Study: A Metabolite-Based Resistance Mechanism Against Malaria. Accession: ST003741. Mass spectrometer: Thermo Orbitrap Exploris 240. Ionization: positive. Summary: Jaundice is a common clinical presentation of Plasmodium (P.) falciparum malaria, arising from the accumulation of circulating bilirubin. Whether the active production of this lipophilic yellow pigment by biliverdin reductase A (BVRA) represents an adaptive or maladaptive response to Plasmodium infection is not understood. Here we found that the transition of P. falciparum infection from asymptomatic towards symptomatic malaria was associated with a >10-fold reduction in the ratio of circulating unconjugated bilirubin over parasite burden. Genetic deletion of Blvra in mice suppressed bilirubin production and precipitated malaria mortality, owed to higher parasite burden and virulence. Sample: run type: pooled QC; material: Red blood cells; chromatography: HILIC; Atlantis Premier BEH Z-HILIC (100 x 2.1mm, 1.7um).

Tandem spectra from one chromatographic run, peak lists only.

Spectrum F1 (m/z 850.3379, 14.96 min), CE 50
strong (>30%): 694.7137 654.3584 838.0692

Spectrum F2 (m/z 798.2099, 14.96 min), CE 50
strong (>30%): 742.3539 787.4047

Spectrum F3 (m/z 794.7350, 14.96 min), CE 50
strong (>30%): 84.0810 380.1030 291.6604

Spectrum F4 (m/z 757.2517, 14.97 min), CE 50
strong (>30%): 654.3580 755.3992 475.2839

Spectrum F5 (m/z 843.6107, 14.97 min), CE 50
strong (>30%): 767.4373 577.8311 446.0191 565.5821

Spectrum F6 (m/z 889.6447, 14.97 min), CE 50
strong (>30%): 430.7266 778.9207 555.8804 644.2572

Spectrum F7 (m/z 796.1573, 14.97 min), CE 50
strong (>30%): 737.4721 628.3236

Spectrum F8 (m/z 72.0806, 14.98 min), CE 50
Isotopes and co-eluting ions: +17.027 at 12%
strong (>30%): 72.0807
medium (5-30%): 55.0542

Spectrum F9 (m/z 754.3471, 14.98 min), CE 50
strong (>30%): 258.0483 448.7647 294.1440 174.9781

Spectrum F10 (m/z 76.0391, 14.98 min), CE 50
strong (>30%): 76.0394 45.2453 60.6250 67.0498 71.6624

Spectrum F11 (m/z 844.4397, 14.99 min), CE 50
strong (>30%): 451.7151 798.7883 685.9175

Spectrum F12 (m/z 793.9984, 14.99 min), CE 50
strong (>30%): 228.4330 98.4538 470.8456

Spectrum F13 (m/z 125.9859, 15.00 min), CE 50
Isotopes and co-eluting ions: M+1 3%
strong (>30%): 108.0443 84.9602 50.2241 109.3245 117.8115 75.3357

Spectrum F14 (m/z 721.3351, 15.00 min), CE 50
strong (>30%): 654.3508

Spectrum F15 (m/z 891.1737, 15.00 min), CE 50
strong (>30%): 767.4406 654.3547 553.3109 768.4457 866.4984 467.1871 656.3635 655.3633 820.4823 524.2465
medium (5-30%): 865.4723 813.4267 749.4457 791.4114 637.3367 621.3378 772.4317 441.1953 445.2069 497.2180 636.8481 829.4684 546.2615 400.1626 538.2298 868.4651

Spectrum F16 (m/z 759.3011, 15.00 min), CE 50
strong (>30%): 754.6967

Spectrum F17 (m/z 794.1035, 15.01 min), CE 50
strong (>30%): 528.5948

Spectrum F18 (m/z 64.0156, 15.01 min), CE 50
strong (>30%): 53.2232 46.3117 48.4304 45.1442

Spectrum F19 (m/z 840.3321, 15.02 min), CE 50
strong (>30%): 753.6561 552.8339 434.8978 787.2789 488.4523 460.2178 794.6914 818.4390 593.8259 534.1928 819.6791 571.1348 407.3986

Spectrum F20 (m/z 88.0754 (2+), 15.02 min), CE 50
strong (>30%): 88.0757 70.0651
medium (5-30%): 43.0179 43.0542 48.1754 44.8449

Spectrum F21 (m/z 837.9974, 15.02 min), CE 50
strong (>30%): 110.0712 544.8307 313.2937 223.0273 111.0259

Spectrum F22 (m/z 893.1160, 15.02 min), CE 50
strong (>30%): 767.4293 866.4827 808.7462 559.2924

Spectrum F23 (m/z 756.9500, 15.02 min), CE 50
strong (>30%): 654.3575 553.1201

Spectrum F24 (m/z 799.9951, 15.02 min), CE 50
strong (>30%): 798.0658

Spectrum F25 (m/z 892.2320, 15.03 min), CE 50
strong (>30%): 3093.7205 1050.4148 1653.8903 1054.6014 1311.7870 1125.5309

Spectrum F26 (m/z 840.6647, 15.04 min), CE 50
strong (>30%): 654.3574 767.4436 772.4229 553.3097 655.3547 768.4288 400.1630 466.2806 524.2467 772.9277 467.1877 402.9947

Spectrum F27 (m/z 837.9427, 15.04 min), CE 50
strong (>30%): 110.0714 129.1028 419.1073 119.9851

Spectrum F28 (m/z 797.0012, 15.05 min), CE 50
strong (>30%): 767.4435 654.3591 655.3613 467.1903 637.3344 538.2235 553.3116 768.4529
medium (5-30%): 749.4409 497.2184 569.3147 772.9174 692.6984 524.2390 727.9135 772.4330 656.3641 706.4035 718.3835 623.3444 554.2834 795.4123 636.8474 405.2251 400.1550 421.2722 445.2036 417.2183 457.2483

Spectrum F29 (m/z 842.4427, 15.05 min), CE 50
strong (>30%): 1138.6090 1108.2759

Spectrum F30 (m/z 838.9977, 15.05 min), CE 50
strong (>30%): 110.0714 120.0806 129.1020 379.3308
medium (5-30%): 103.1266 741.1865
